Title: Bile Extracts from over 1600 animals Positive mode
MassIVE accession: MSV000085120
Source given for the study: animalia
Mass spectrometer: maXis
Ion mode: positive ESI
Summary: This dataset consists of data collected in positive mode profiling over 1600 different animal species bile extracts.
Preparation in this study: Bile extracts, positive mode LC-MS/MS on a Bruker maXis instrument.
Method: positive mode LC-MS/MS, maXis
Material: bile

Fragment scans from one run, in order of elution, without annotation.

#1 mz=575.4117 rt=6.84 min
msms <- data.frame(masses = c(104.1053, 184.0733, 575.4116),
  heights = c(2, 2, 100))

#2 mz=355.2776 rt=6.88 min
msms <- data.frame(masses = c(98.9697, 107.0885, 109.0931, 119.0466, 121.0957, 133.0691, 134.9966, 149.1233, 161.1303, 162.1313, 163.1538, 165.0913, 184.0766, 355.2788),
  heights = c(4, 4, 5, 4, 6, 10, 5, 5, 4, 5, 6, 5, 5, 100))

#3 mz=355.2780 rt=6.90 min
msms <- data.frame(masses = c(95.0928, 98.9777, 133.0607, 137.0604, 149.0923, 172.9861, 185.0742, 245.2308, 263.2376, 265.2586, 355.2791),
  heights = c(4, 10, 7, 4, 4, 4, 4, 6, 7, 6, 100))

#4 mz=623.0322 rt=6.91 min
msms <- data.frame(masses = c(291.9407, 331.9547, 351.9641, 393.9688, 413.9810, 415.9754, 455.9888, 457.9844, 475.9958, 477.9894, 540.0014, 541.0057, 558.0170, 623.0337),
  heights = c(10, 13, 9, 30, 20, 19, 15, 10, 19, 41, 100, 15, 34, 95))

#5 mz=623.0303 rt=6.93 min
msms <- data.frame(masses = c(287.9499, 289.9453, 331.9560, 351.9609, 393.9731, 413.9802, 415.9723, 455.9867, 475.9962, 477.9843, 540.0044, 540.9925, 558.0120, 623.0332),
  heights = c(8, 10, 13, 13, 26, 20, 15, 26, 23, 30, 100, 10, 33, 92))

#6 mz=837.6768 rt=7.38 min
msms <- data.frame(masses = c(135.0076, 146.9821, 184.0726, 226.9508, 652.5348, 652.6010, 653.6040, 654.6188, 655.6085, 776.5882, 777.6121, 778.6033, 835.6443, 837.6662),
  heights = c(8, 31, 100, 12, 11, 17, 26, 29, 10, 27, 12, 16, 9, 8))

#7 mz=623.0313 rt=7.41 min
msms <- data.frame(masses = c(289.9416, 331.9539, 351.9638, 352.9399, 393.9718, 413.9770, 415.9743, 455.9911, 476.0003, 477.9859, 540.0034, 541.0078, 558.0093, 623.0322),
  heights = c(9, 19, 16, 9, 25, 20, 21, 23, 27, 46, 87, 13, 29, 100))

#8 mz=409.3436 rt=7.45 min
msms <- data.frame(masses = c(121.0977, 125.0012, 161.1342, 172.0879, 184.0273, 184.0740, 185.0746, 213.1659, 240.1852, 255.2138, 257.2185, 264.2616, 391.3065, 409.3399),
  heights = c(6, 17, 6, 6, 7, 100, 8, 6, 6, 12, 7, 21, 10, 20))

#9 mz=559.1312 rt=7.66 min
msms <- data.frame(masses = c(162.0521, 216.9395, 264.2707, 285.0005, 298.1189, 559.1298),
  heights = c(4, 2, 2, 2, 2, 100))

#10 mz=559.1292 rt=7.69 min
msms <- data.frame(masses = c(109.0882, 128.9534, 158.9667, 173.0899, 200.9593, 325.2581, 498.2900, 559.1294),
  heights = c(5, 5, 8, 6, 6, 6, 5, 100))

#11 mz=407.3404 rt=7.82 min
msms <- data.frame(masses = c(97.0685, 134.9818, 135.0115, 150.0905, 184.0355, 184.0728, 185.0792, 190.9660, 264.2682, 266.2804, 349.2852),
  heights = c(4, 4, 5, 5, 11, 100, 7, 5, 28, 6, 6))

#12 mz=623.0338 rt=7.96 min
msms <- data.frame(masses = c(331.9576, 393.9693, 395.9630, 413.9768, 415.9699, 455.9878, 475.9898, 477.9865, 478.9517, 540.0063, 541.0127, 558.0178, 559.0279, 623.0280),
  heights = c(14, 28, 9, 15, 11, 28, 20, 44, 8, 100, 21, 32, 8, 81))

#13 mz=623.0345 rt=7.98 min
msms <- data.frame(masses = c(289.9434, 331.9520, 393.9649, 413.9795, 415.9688, 455.9813, 457.9825, 475.9872, 477.9857, 540.0066, 541.0135, 558.0034, 558.0269, 623.0292),
  heights = c(10, 18, 22, 17, 21, 17, 10, 20, 42, 100, 11, 18, 21, 74))

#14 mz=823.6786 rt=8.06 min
msms <- data.frame(masses = c(146.9768, 184.0721, 222.0118, 226.9518, 640.5308, 640.5783, 641.5513, 764.5810),
  heights = c(11, 100, 4, 11, 5, 9, 5, 7))

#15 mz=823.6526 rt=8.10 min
msms <- data.frame(masses = c(124.9964, 135.0017, 146.9858, 164.9946, 184.0714, 352.9047, 627.5319, 640.5344, 640.5758, 641.6028, 652.6091, 764.5977, 765.6025, 823.6603),
  heights = c(9, 7, 11, 5, 100, 5, 7, 6, 11, 5, 4, 11, 13, 8))

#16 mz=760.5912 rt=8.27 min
msms <- data.frame(masses = c(184.0726, 185.0731, 226.9500, 352.8948, 421.2327),
  heights = c(100, 11, 13, 8, 7))

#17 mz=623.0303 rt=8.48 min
msms <- data.frame(masses = c(226.9581, 329.9536, 331.9532, 351.9671, 393.9640, 413.9802, 415.9725, 455.9833, 475.9900, 477.9856, 540.0053, 541.0038, 558.0126, 623.0228),
  heights = c(12, 12, 25, 15, 25, 18, 28, 29, 35, 39, 100, 13, 36, 92))

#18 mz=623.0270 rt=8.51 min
msms <- data.frame(masses = c(216.9191, 226.9475, 333.9483, 393.9675, 413.9684, 415.9727, 455.9854, 475.9946, 477.9860, 540.0036, 540.9867, 541.0166, 558.0161, 623.0331),
  heights = c(10, 11, 10, 30, 12, 23, 18, 12, 34, 100, 10, 9, 28, 80))

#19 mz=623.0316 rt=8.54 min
msms <- data.frame(masses = c(216.9147, 291.9351, 331.9530, 393.9693, 413.9737, 415.9527, 415.9747, 455.9866, 475.9930, 477.9904, 540.0094, 540.9999, 558.0166, 623.0362),
  heights = c(18, 15, 24, 27, 19, 20, 21, 29, 29, 62, 94, 22, 48, 100))

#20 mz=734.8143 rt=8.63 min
msms <- data.frame(masses = c(135.0017, 158.9640, 184.0736, 185.0686, 190.9286, 200.9526, 226.9532, 326.9006, 394.8500, 460.7908),
  heights = c(5, 7, 100, 12, 6, 23, 11, 5, 4, 4))

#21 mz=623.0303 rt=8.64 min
msms <- data.frame(masses = c(216.9236, 226.9498, 331.9493, 393.9655, 395.9745, 413.9786, 415.9741, 455.9792, 475.9944, 477.9878, 540.0053, 541.0078, 558.0119, 623.0323),
  heights = c(17, 16, 16, 23, 10, 16, 13, 18, 20, 36, 100, 13, 23, 71))

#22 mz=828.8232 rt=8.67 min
msms <- data.frame(masses = c(158.9625, 184.0731, 185.0756, 200.9508, 216.9195, 218.9209, 226.9503, 352.8947),
  heights = c(7, 100, 13, 9, 10, 6, 21, 4))

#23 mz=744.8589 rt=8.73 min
msms <- data.frame(masses = c(135.0080, 158.9660, 184.0727, 200.9520, 216.8764, 216.9085, 226.9440, 242.8475, 265.2537, 268.9203, 270.9777, 336.8576, 336.9236, 404.9209),
  heights = c(10, 9, 31, 100, 6, 6, 14, 7, 7, 10, 11, 11, 23, 7))

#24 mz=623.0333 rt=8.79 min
msms <- data.frame(masses = c(216.9223, 226.9505, 351.9574, 393.9679, 413.9745, 415.9786, 455.9524, 455.9883, 475.9946, 477.9658, 540.0029, 540.9950, 558.0192, 623.0355),
  heights = c(22, 30, 18, 42, 21, 14, 12, 18, 25, 35, 100, 17, 48, 64))

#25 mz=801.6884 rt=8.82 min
msms <- data.frame(masses = c(134.9976, 146.9652, 146.9815, 158.9589, 184.0719, 185.0770, 200.9538, 226.9487, 326.9004, 621.4905, 745.4526),
  heights = c(4, 4, 8, 5, 100, 11, 19, 16, 5, 4, 4))

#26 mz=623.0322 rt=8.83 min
msms <- data.frame(masses = c(200.9489, 216.9072, 216.9236, 226.9523, 311.2939, 331.9461, 393.9595, 413.9782, 415.9744, 455.9769, 475.9926, 477.9828, 540.0053, 558.0203),
  heights = c(18, 23, 24, 38, 13, 19, 26, 20, 15, 29, 34, 45, 100, 42))

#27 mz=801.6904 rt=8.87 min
msms <- data.frame(masses = c(146.9628, 146.9830, 158.9667, 184.0717, 200.9473, 226.9491, 362.9204, 429.3402, 621.4918, 745.4747),
  heights = c(4, 9, 9, 100, 12, 13, 4, 6, 7, 5))

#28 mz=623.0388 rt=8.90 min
msms <- data.frame(masses = c(200.9546, 216.9211, 226.9530, 245.9332, 351.9549, 393.9698, 413.9719, 415.9720, 455.9827, 475.9931, 477.9955, 540.0092, 541.0162, 558.0246),
  heights = c(18, 37, 49, 16, 19, 28, 16, 18, 26, 26, 43, 100, 15, 20))

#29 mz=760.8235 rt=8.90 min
msms <- data.frame(masses = c(104.1084, 158.9629, 184.0732, 185.0759, 200.9584, 216.9269, 218.8829, 218.9138, 226.9523, 294.8642, 294.9305, 352.8956, 354.9330, 362.9181),
  heights = c(5, 15, 100, 11, 11, 23, 5, 9, 55, 5, 8, 21, 5, 7))

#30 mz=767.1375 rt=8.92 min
msms <- data.frame(masses = c(184.0733, 190.9272, 200.9473, 216.9203, 218.9178, 226.9484, 336.9193, 341.2964, 342.2845, 362.9268, 627.4931, 627.5403, 628.5278, 767.1370),
  heights = c(24, 8, 20, 8, 7, 50, 8, 14, 6, 9, 10, 16, 11, 100))

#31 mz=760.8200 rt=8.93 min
msms <- data.frame(masses = c(158.9658, 183.9518, 184.0302, 184.0723, 200.9576, 216.9215, 218.9180, 226.9495, 294.9372, 336.9186, 352.8833, 354.8873, 362.9203, 420.8838),
  heights = c(17, 6, 5, 100, 8, 37, 17, 46, 6, 6, 6, 7, 6, 6))

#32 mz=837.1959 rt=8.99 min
msms <- data.frame(masses = c(158.9650, 184.0723, 200.9480, 226.9508, 227.9523, 294.9246, 356.0699, 362.9221, 430.9129, 652.5952, 653.6020, 654.5984, 776.6051, 837.2009),
  heights = c(18, 10, 14, 100, 14, 11, 13, 20, 17, 16, 10, 9, 12, 54))

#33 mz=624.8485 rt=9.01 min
msms <- data.frame(masses = c(158.9585, 200.9479, 216.9204, 226.9513, 289.9364, 331.9576, 415.9736, 455.9937, 477.9856, 540.0049, 541.0172, 558.0179, 622.0294, 623.0293),
  heights = c(8, 9, 9, 11, 5, 5, 5, 7, 6, 15, 6, 6, 100, 16))

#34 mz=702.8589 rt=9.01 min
msms <- data.frame(masses = c(135.0044, 158.9641, 184.0768, 200.9538, 216.9220, 226.8780, 226.9486, 227.9534, 294.9334, 295.8544, 362.8306, 362.9263, 430.8438, 430.9255),
  heights = c(10, 43, 13, 13, 9, 6, 100, 15, 14, 6, 6, 8, 9, 6))

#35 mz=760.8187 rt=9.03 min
msms <- data.frame(masses = c(158.9626, 184.0729, 200.9527, 216.8981, 216.9222, 218.9195, 226.9517, 284.9084, 336.9201, 352.8926, 362.9243, 420.8929, 623.4077, 623.5061),
  heights = c(27, 77, 12, 13, 37, 17, 100, 9, 8, 19, 13, 10, 8, 11))

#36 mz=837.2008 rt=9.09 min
msms <- data.frame(masses = c(146.9825, 158.9675, 184.0698, 200.9539, 218.9211, 226.9480, 270.9816, 294.9298, 355.0629, 356.0708, 362.9272, 430.9108, 652.5934, 837.1959),
  heights = c(9, 19, 24, 29, 9, 82, 8, 16, 11, 8, 22, 17, 11, 100))

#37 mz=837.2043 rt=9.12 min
msms <- data.frame(masses = c(146.9831, 158.9594, 184.0699, 216.9250, 226.9509, 294.9327, 299.0421, 362.8782, 362.9270, 430.9203, 653.6049, 776.5787, 778.5729, 837.1970),
  heights = c(15, 12, 15, 10, 100, 11, 15, 11, 35, 26, 10, 12, 11, 66))

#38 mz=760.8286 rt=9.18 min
msms <- data.frame(masses = c(158.9632, 184.0729, 200.9253, 200.9509, 216.9204, 218.9218, 226.9483, 294.9326, 352.8943, 362.9230, 420.8857, 488.8762, 623.4158, 623.5003),
  heights = c(26, 45, 10, 21, 75, 23, 100, 10, 31, 13, 16, 11, 10, 40))

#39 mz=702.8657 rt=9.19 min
msms <- data.frame(masses = c(135.0039, 158.9649, 175.0305, 200.9505, 206.8853, 216.9183, 226.8276, 226.9482, 294.9337, 362.9135, 430.9029),
  heights = c(4, 40, 6, 12, 4, 5, 4, 100, 8, 11, 5))

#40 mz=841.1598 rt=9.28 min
msms <- data.frame(masses = c(146.9849, 174.9521, 184.0734, 200.9554, 226.9507, 298.0065, 336.9333, 362.9236, 430.8979, 837.1688, 837.2166, 838.1410, 838.1996, 839.1958),
  heights = c(11, 8, 13, 14, 100, 8, 11, 23, 14, 8, 9, 9, 18, 32))

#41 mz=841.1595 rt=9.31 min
msms <- data.frame(masses = c(158.9578, 184.0704, 200.9453, 216.9252, 226.9506, 294.9317, 298.0249, 336.9307, 352.8956, 362.9285, 430.9155, 838.1902, 839.1918, 841.1580),
  heights = c(9, 7, 9, 5, 56, 11, 4, 4, 4, 16, 12, 8, 7, 100))

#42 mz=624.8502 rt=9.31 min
msms <- data.frame(masses = c(158.9590, 200.9454, 216.9208, 218.9161, 226.9502, 476.0001, 477.9892, 540.0107, 558.0236, 621.9197, 622.0298, 623.0322),
  heights = c(12, 6, 11, 4, 25, 4, 10, 15, 6, 5, 100, 20))

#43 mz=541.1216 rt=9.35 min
msms <- data.frame(masses = c(132.9863, 134.9963, 167.0500, 198.9722, 200.9533, 202.9609, 226.9385, 264.2667, 270.9785, 284.2682, 345.9666, 346.9543, 539.4388, 541.1198),
  heights = c(1, 2, 2, 1, 19, 1, 2, 1, 1, 1, 1, 1, 1, 100))

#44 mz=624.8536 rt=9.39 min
msms <- data.frame(masses = c(158.9643, 200.9482, 216.9219, 218.9152, 226.9491, 455.9911, 477.9810, 539.9944, 558.0085, 560.4203, 560.4985, 621.8656, 622.0279, 623.0323),
  heights = c(11, 6, 19, 5, 23, 5, 12, 14, 4, 6, 9, 6, 100, 23))

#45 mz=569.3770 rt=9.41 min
msms <- data.frame(masses = c(158.9645, 184.8877, 200.9346, 200.9563, 226.9504, 227.9566, 228.9517, 284.2739, 457.2572),
  heights = c(48, 5, 5, 4, 100, 4, 7, 8, 22))

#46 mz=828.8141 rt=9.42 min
msms <- data.frame(masses = c(158.9640, 159.9688, 184.0728, 200.9504, 216.9194, 218.9004, 218.9194, 226.9501, 352.8952, 354.8958, 362.9229, 420.8482, 420.8810, 430.9216),
  heights = c(15, 6, 22, 19, 58, 7, 8, 100, 17, 16, 16, 7, 10, 5))

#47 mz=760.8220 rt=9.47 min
msms <- data.frame(masses = c(158.9672, 184.0744, 200.9524, 216.9205, 218.9176, 226.9019, 226.9482, 227.9556, 294.9431, 352.8916, 354.9031, 362.9203, 420.8809, 624.5014),
  heights = c(20, 27, 24, 53, 23, 6, 100, 12, 8, 20, 9, 6, 21, 6))

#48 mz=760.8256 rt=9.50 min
msms <- data.frame(masses = c(158.9644, 184.0665, 200.9496, 216.9258, 218.9171, 226.9522, 227.9358, 284.9088, 292.9600, 352.8938, 354.8968, 420.8923, 421.2495, 623.5071),
  heights = c(19, 7, 18, 27, 12, 100, 5, 5, 5, 8, 6, 9, 5, 6))

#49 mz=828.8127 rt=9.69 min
msms <- data.frame(masses = c(158.9686, 200.9324, 200.9549, 216.9212, 218.9225, 226.9500, 284.9024, 286.9111, 352.8979, 362.9247, 394.8885, 420.8888, 430.9168, 490.8747),
  heights = c(9, 7, 8, 53, 11, 100, 7, 8, 26, 13, 6, 11, 6, 8))

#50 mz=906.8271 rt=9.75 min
msms <- data.frame(masses = c(158.9631, 200.9557, 216.9231, 226.9503, 270.9849, 294.9339, 336.9287, 362.9264, 394.8799, 430.9006, 431.9222, 498.8971),
  heights = c(9, 12, 7, 100, 8, 10, 5, 34, 4, 17, 4, 8))

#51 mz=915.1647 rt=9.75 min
msms <- data.frame(masses = c(158.9681, 200.9515, 216.9215, 226.9521, 336.9291, 352.9031, 354.9017, 378.9511, 410.8506, 420.8816, 430.9150, 437.1726, 504.8539, 915.1780),
  heights = c(26, 40, 9, 100, 14, 7, 8, 7, 7, 6, 10, 7, 8, 27))

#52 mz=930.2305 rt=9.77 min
msms <- data.frame(masses = c(158.9668, 200.9497, 216.9192, 226.9499, 270.9709, 284.9108, 294.9294, 336.9211, 352.8839, 362.9182, 420.8807, 422.8824, 430.9078, 930.2288),
  heights = c(10, 17, 24, 34, 12, 6, 6, 7, 8, 11, 14, 10, 8, 100))

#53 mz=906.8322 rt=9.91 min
msms <- data.frame(masses = c(158.9563, 200.9546, 216.9255, 226.9522, 242.2899, 294.9353, 362.9239, 364.8994, 394.8695, 430.8657, 430.9058, 498.9071, 566.8887, 841.6368),
  heights = c(19, 5, 5, 100, 7, 14, 35, 5, 6, 5, 20, 6, 11, 5))

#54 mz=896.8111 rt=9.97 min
msms <- data.frame(masses = c(135.0036, 216.9117, 216.9262, 226.9494, 294.9293, 352.8838, 352.9054, 354.8900, 362.9248, 420.8743, 421.8938, 430.9088, 488.8710, 556.8569),
  heights = c(8, 30, 45, 100, 11, 12, 11, 10, 15, 34, 10, 17, 11, 11))

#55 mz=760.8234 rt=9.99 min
msms <- data.frame(masses = c(134.9983, 158.9661, 200.9512, 216.9240, 218.9184, 226.9506, 227.9605, 284.9206, 336.9105, 352.8990, 354.8858, 362.9267, 420.8739),
  heights = c(5, 27, 10, 65, 27, 100, 5, 4, 6, 15, 7, 7, 13))

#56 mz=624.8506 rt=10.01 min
msms <- data.frame(masses = c(158.9646, 200.9527, 216.9197, 218.9203, 226.9505, 331.9524, 393.9718, 455.9816, 477.9891, 540.0062, 558.0190, 621.9294, 622.0293, 623.0342),
  heights = c(20, 6, 37, 13, 63, 6, 9, 6, 10, 13, 13, 11, 100, 22))

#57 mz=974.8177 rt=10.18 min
msms <- data.frame(masses = c(158.9680, 200.9483, 226.9489, 270.9756, 294.9337, 362.9240, 420.8719, 430.9143, 431.9165, 498.8892, 532.8625, 566.7925, 566.8355, 634.8824),
  heights = c(14, 11, 100, 10, 9, 59, 8, 56, 8, 26, 9, 8, 9, 12))

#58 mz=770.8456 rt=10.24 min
msms <- data.frame(masses = c(158.9619, 216.9092, 226.9488, 227.9530, 294.9359, 362.9210, 430.9039),
  heights = c(17, 4, 100, 4, 10, 16, 7))

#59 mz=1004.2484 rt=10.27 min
msms <- data.frame(masses = c(158.9642, 200.9419, 226.9504, 294.9275, 336.9254, 362.8725, 362.9158, 404.9080, 430.9088, 464.8599, 464.9203, 634.8717, 635.8850, 1004.2617),
  heights = c(20, 14, 100, 7, 18, 8, 22, 8, 24, 10, 7, 8, 8, 50))

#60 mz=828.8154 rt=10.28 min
msms <- data.frame(masses = c(158.9652, 184.0725, 212.9820, 216.9226, 218.9293, 226.9171, 226.9496, 284.8972, 286.9111, 352.8661, 352.8997, 354.8959, 362.9216, 420.8878),
  heights = c(18, 5, 4, 42, 9, 10, 100, 7, 5, 6, 15, 5, 13, 14))

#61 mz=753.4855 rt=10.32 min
msms <- data.frame(masses = c(107.9642, 158.9616, 184.0732, 216.9220, 218.9092, 226.9496, 270.9836, 303.1604, 617.3436, 617.5095, 618.4255, 618.5164, 619.4889, 619.5570),
  heights = c(7, 22, 11, 15, 9, 27, 8, 8, 7, 100, 6, 55, 11, 8))

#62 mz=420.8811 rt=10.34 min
msms <- data.frame(masses = c(146.9828, 148.9843, 158.9639, 176.9740, 216.9221, 218.9214, 221.0501, 226.9444, 255.0607, 321.1027, 321.1404, 322.1562, 419.2866),
  heights = c(65, 12, 89, 17, 37, 24, 59, 18, 12, 29, 100, 23, 14))

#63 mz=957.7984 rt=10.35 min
msms <- data.frame(masses = c(135.0198, 158.9659, 216.9189, 218.9230, 226.9512, 270.9434, 312.0429, 362.9327, 410.8472, 420.8867, 462.8798, 480.8314, 750.7639, 957.7999),
  heights = c(6, 41, 7, 9, 100, 5, 6, 8, 5, 6, 6, 5, 5, 13))

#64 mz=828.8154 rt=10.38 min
msms <- data.frame(masses = c(134.0162, 158.9653, 184.0565, 200.9502, 206.8869, 216.9221, 218.9223, 226.9520, 270.9790, 294.9377, 352.8941, 362.9241, 420.8909, 430.9068),
  heights = c(7, 32, 10, 10, 7, 36, 7, 100, 9, 13, 25, 13, 10, 9))

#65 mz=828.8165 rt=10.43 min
msms <- data.frame(masses = c(158.9614, 184.0679, 216.9214, 218.9201, 226.9528, 270.9801, 336.9251, 352.8827, 354.8973, 362.9289, 420.8786, 422.8837, 422.9599, 430.9109),
  heights = c(15, 8, 34, 18, 100, 7, 7, 13, 12, 14, 15, 10, 8, 9))

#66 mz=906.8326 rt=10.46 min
msms <- data.frame(masses = c(158.9619, 200.9537, 216.9174, 218.9254, 226.9509, 227.9548, 294.9048, 294.9404, 362.9234, 430.9044, 498.9064, 566.8790, 836.6689),
  heights = c(8, 7, 13, 5, 100, 7, 5, 17, 31, 23, 8, 7, 4))

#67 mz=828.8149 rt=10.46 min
msms <- data.frame(masses = c(158.9625, 200.9509, 216.9205, 218.9207, 226.9502, 227.9600, 270.9729, 294.9407, 352.8818, 354.8733, 362.9231, 420.8783, 430.9198, 488.8760),
  heights = c(11, 10, 30, 10, 100, 6, 6, 9, 9, 8, 17, 20, 9, 9))

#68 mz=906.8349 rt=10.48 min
msms <- data.frame(masses = c(158.9655, 200.9511, 216.9237, 226.9502, 227.9493, 243.9242, 294.9372, 362.9229, 364.9340, 430.9104, 431.9066, 498.8976, 566.8784),
  heights = c(11, 6, 14, 100, 8, 6, 11, 37, 4, 36, 4, 8, 4))

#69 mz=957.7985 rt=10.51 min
msms <- data.frame(masses = c(158.9642, 200.9485, 216.9138, 226.9507, 227.9538, 243.9417, 270.9637, 294.9300, 336.9278, 352.8753, 362.9318, 472.9049, 617.4787, 957.8091),
  heights = c(33, 13, 15, 100, 7, 18, 8, 12, 7, 8, 14, 7, 8, 16))

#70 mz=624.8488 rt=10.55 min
msms <- data.frame(masses = c(158.9642, 200.9525, 216.9227, 218.9069, 226.9510, 270.9794, 352.8951, 421.2464, 477.9852, 540.0033, 541.0186, 558.0175, 622.0318, 623.0362),
  heights = c(28, 13, 37, 5, 40, 6, 5, 5, 6, 20, 5, 5, 100, 20))

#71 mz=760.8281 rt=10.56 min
msms <- data.frame(masses = c(134.9968, 158.9631, 184.0694, 200.9579, 216.9215, 218.9192, 226.9501, 227.9545, 286.9094, 294.9334, 352.8963, 354.8970, 420.8865, 422.0083),
  heights = c(4, 17, 6, 8, 43, 17, 100, 6, 5, 6, 11, 14, 20, 4))

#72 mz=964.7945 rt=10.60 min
msms <- data.frame(masses = c(158.9596, 200.9474, 216.9238, 218.9199, 226.8952, 226.9488, 352.8941, 354.9008, 362.9289, 420.8890, 422.8681, 430.9153, 488.8725, 490.8754),
  heights = c(12, 12, 34, 16, 11, 100, 21, 13, 21, 32, 10, 29, 13, 12))

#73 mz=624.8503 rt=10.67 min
msms <- data.frame(masses = c(158.9646, 200.9561, 216.9208, 218.9122, 218.9291, 226.9521, 475.9875, 477.9796, 540.0086, 558.0204, 621.9205, 622.0299, 622.9906, 623.0396),
  heights = c(19, 8, 31, 6, 7, 49, 7, 7, 18, 7, 6, 100, 7, 23))

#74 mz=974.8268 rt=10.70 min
msms <- data.frame(masses = c(158.9604, 200.9491, 226.9527, 294.9059, 294.9393, 362.9292, 363.9155, 422.8795, 430.9050, 498.8916, 566.8564, 566.8967, 634.8998, 702.8677),
  heights = c(12, 7, 100, 5, 18, 55, 5, 5, 31, 9, 7, 13, 10, 8))

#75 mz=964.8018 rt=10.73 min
msms <- data.frame(masses = c(135.0010, 158.9608, 200.9508, 216.9282, 218.9169, 226.9113, 226.9530, 352.9020, 362.9303, 420.8832, 430.8789, 430.9237, 498.9034, 556.8632),
  heights = c(10, 19, 7, 7, 7, 8, 100, 26, 19, 26, 7, 13, 10, 7))

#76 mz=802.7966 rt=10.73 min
msms <- data.frame(masses = c(135.0079, 158.9680, 200.9534, 216.9205, 218.8940, 226.9529, 243.9406, 256.9707, 270.9674, 294.9411, 336.9142, 352.8958, 362.9302, 430.9187),
  heights = c(6, 20, 27, 7, 5, 100, 6, 5, 7, 10, 6, 6, 17, 6))

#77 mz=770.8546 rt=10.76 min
msms <- data.frame(masses = c(158.9634, 226.9496, 294.9390, 362.9259, 430.9141),
  heights = c(16, 100, 8, 14, 7))

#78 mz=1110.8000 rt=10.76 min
msms <- data.frame(masses = c(135.0071, 158.9660, 226.9507, 294.9265, 294.9400, 362.8209, 362.8606, 362.9249, 430.9112, 498.8970, 566.8867, 634.8860, 702.8738, 770.8441),
  heights = c(7, 10, 100, 13, 14, 7, 16, 54, 73, 38, 29, 14, 17, 11))

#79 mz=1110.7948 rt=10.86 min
msms <- data.frame(masses = c(158.9608, 226.9489, 227.9534, 228.9577, 294.9316, 362.8908, 362.9290, 430.9101, 431.9021, 498.9012, 566.8901, 634.8564, 702.8701, 770.8578),
  heights = c(27, 100, 13, 10, 15, 17, 45, 77, 10, 24, 45, 19, 22, 12))

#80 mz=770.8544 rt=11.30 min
msms <- data.frame(masses = c(158.9436, 158.9644, 226.9501, 294.9369, 362.9240, 430.9140),
  heights = c(7, 16, 100, 7, 14, 11))

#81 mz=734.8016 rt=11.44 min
msms <- data.frame(masses = c(158.9638, 200.9064, 226.9521, 227.9572, 242.9917, 243.9350, 256.9614, 268.9720, 308.8950, 324.8937, 325.0197, 327.2179, 362.9116, 430.9067),
  heights = c(30, 5, 100, 5, 5, 8, 6, 7, 4, 6, 6, 5, 11, 6))

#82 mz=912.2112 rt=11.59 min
msms <- data.frame(masses = c(158.9613, 200.9595, 226.9525, 228.9532, 294.9336, 298.0234, 336.9243, 355.0823, 357.0256, 362.9286, 363.9257, 430.9205, 907.7788, 912.2152),
  heights = c(12, 11, 100, 7, 10, 9, 12, 8, 8, 14, 7, 11, 7, 44))

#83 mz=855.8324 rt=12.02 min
msms <- data.frame(masses = c(135.0053, 158.9669, 218.9137, 226.9509, 228.9433, 243.9430, 294.9312, 310.9949, 311.9363, 362.9233, 379.9135, 430.9106, 447.8992, 515.8662),
  heights = c(7, 12, 6, 100, 6, 28, 11, 8, 8, 30, 7, 8, 10, 7))

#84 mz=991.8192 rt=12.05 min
msms <- data.frame(masses = c(158.9687, 216.9231, 226.9516, 243.9422, 311.9223, 336.9204, 362.9215, 363.9348, 404.8939, 430.9170, 447.9014, 472.8832, 498.9109, 566.8961),
  heights = c(20, 10, 100, 12, 9, 10, 31, 9, 8, 27, 17, 7, 10, 8))

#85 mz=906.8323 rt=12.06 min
msms <- data.frame(masses = c(158.9658, 226.9510, 227.9565, 294.9367, 362.9260, 363.9265, 430.9120, 498.9041),
  heights = c(7, 100, 8, 15, 39, 6, 23, 9))

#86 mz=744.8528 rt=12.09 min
msms <- data.frame(masses = c(134.9999, 158.9658, 200.9523, 201.9524, 226.9499, 268.9409, 270.9752, 320.9646, 334.9689, 336.8627, 336.9273, 362.9146, 404.9138, 406.9531),
  heights = c(21, 13, 100, 9, 37, 10, 39, 6, 6, 6, 37, 8, 16, 7))

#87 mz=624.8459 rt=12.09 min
msms <- data.frame(masses = c(158.9608, 200.9477, 216.9234, 218.9216, 226.9526, 393.9641, 415.9770, 477.9589, 478.0031, 540.0057, 621.8989, 622.0314, 623.0086, 623.0378),
  heights = c(40, 13, 32, 7, 54, 8, 6, 5, 5, 26, 6, 100, 13, 14))

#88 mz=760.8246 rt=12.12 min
msms <- data.frame(masses = c(158.9624, 164.0111, 184.0719, 200.9497, 216.9218, 218.9186, 226.9499, 227.9588, 294.9430, 336.9199, 352.8831, 420.8781, 621.4893, 622.4880),
  heights = c(16, 14, 17, 22, 38, 13, 100, 9, 11, 9, 10, 17, 17, 14))

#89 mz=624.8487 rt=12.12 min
msms <- data.frame(masses = c(158.9629, 200.9472, 216.9234, 218.9190, 226.9499, 289.9489, 455.9894, 475.9895, 477.9786, 540.0004, 558.0104, 621.9401, 622.0250, 623.0319),
  heights = c(23, 28, 53, 19, 58, 7, 8, 7, 11, 19, 14, 18, 100, 30))

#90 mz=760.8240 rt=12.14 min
msms <- data.frame(masses = c(120.9667, 158.9666, 164.0075, 184.0695, 200.9531, 216.9230, 218.9214, 226.9506, 313.2719, 352.9009, 599.5068, 621.4788, 622.4749, 719.4649),
  heights = c(22, 38, 24, 20, 49, 53, 25, 100, 15, 15, 18, 48, 13, 15))

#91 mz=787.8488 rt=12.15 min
msms <- data.frame(masses = c(120.9661, 158.9603, 164.0100, 174.9560, 184.0750, 185.0733, 226.9487, 243.9404, 645.4696, 647.5004, 649.5204, 745.4644, 784.4904, 785.4852),
  heights = c(14, 10, 22, 8, 100, 8, 41, 13, 15, 10, 9, 8, 18, 12))
